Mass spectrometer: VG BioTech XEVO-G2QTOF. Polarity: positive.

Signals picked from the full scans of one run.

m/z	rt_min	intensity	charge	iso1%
569.232	4.55	2.2e2	-	-
738.324	4.55	1.9e2	-	-
423.291	4.55	1.5e2	-	-
233.150	4.55	1.3e2	-	-
165.126	4.56	4.5e2	-	-
501.239	4.56	3.2e2	-	-
811.349	4.56	3.2e2	1	45
1110.544	4.56	2.9e2	-	-
233.111	4.56	2.0e2	-	-
740.347	4.56	1.9e2	-	-
181.123	4.56	1.6e2	-	-
167.070	4.58	4.8e2	-	-
185.082	4.58	3.8e2	-	-
810.334	4.58	3.1e2	-	-
756.359	4.58	2.7e2	-	-
235.164	4.58	1.8e2	-	-
737.315	4.58	1.5e2	-	-
145.101	4.58	1.3e2	-	-
547.206	4.60	4.7e2	-	-
652.298	4.60	2.7e2	-	-
112.019	4.60	2.0e2	-	-
231.055	4.60	1.9e2	-	-
451.229	4.60	1.5e2	-	-
623.374	4.65	4.5e2	1	41
568.221	4.65	3.4e2	-	-
467.245	4.65	2.0e2	-	-
554.262	4.65	1.8e2	-	-
311.236	4.67	6.8e2	-	-
485.242	4.67	2.7e2	-	-
83.085	4.67	2.6e2	-	-
195.136	4.67	2.4e2	-	-
265.154	4.67	2.3e2	-	-
128.948	4.67	1.6e2	-	-
452.249	4.67	1.4e2	-	-
1339.184	4.68	7.3e2	-	-
576.309	4.68	5.2e2	-	-
707.356	4.68	3.1e2	-	-
110.019	4.68	2.8e2	-	-
455.280	4.68	2.4e2	-	-
485.257	4.68	2.2e2	-	-
145.051	4.68	2.2e2	-	-
652.238	4.68	1.3e2	-	-
533.219	4.70	8.0e2	1	45
407.258	4.70	7.8e2	-	-
767.382	4.70	4.5e2	-	-
929.435	4.70	3.0e2	-	-
143.068	4.70	2.5e2	-	-
568.246	4.70	2.4e2	-	-
585.240	4.70	1.6e2	-	-
147.118	4.71	5.0e2	-	-
720.322	4.71	4.0e2	-	-
267.175	4.71	3.0e2	-	-
487.262	4.71	2.9e2	-	-
470.257	4.71	2.3e2	-	-
165.127	4.73	4.3e2	-	-
756.333	4.73	3.6e2	-	-
663.392	4.73	1.4e2	-	-
133.100	4.75	6.5e2	-	-
705.344	4.75	5.4e2	-	-
135.079	4.75	4.8e2	-	-
453.258	4.75	4.2e2	-	-
145.048	4.75	3.4e2	-	-
350.153	4.75	2.7e2	-	-
173.132	4.75	2.5e2	-	-
219.168	4.75	1.9e2	-	-
195.066	4.75	1.8e2	-	-
427.314	4.75	1.7e2	-	-
602.244	4.75	1.3e2	-	-
489.285	4.79	6.2e2	-	-
591.389	4.79	3.3e2	-	-
472.280	4.79	3.0e2	-	-
601.227	4.79	2.3e2	-	-
137.095	4.79	2.3e2	-	-
217.161	4.79	2.3e2	-	-
186.956	4.79	1.3e2	-	-
123.116	4.80	7.3e2	-	-
271.206	4.80	7.3e2	-	-
253.193	4.80	6.3e2	-	-
471.268	4.80	5.8e2	-	-
325.114	4.80	4.5e2	-	-
151.074	4.80	3.6e2	-	-
805.310	4.80	3.3e2	-	-
439.273	4.80	3.1e2	-	-
339.109	4.80	3.0e2	-	-
424.282	4.80	2.8e2	-	-
454.262	4.80	2.5e2	-	-
559.403	4.80	2.0e2	-	-
570.251	4.82	6.0e2	-	-
413.344	4.82	6.0e2	-	-
170.090	4.82	4.2e2	-	-
123.079	4.82	4.1e2	-	-
612.310	4.82	3.2e2	-	-
411.331	4.82	2.0e2	-	-
125.059	4.82	1.9e2	-	-
367.127	4.82	1.9e2	-	-
283.169	4.84	5.0e2	-	-
621.366	4.84	3.2e2	1	46
787.297	4.84	3.2e2	-	-
265.155	4.84	2.0e2	-	-
119.084	4.87	6.5e2	-	-
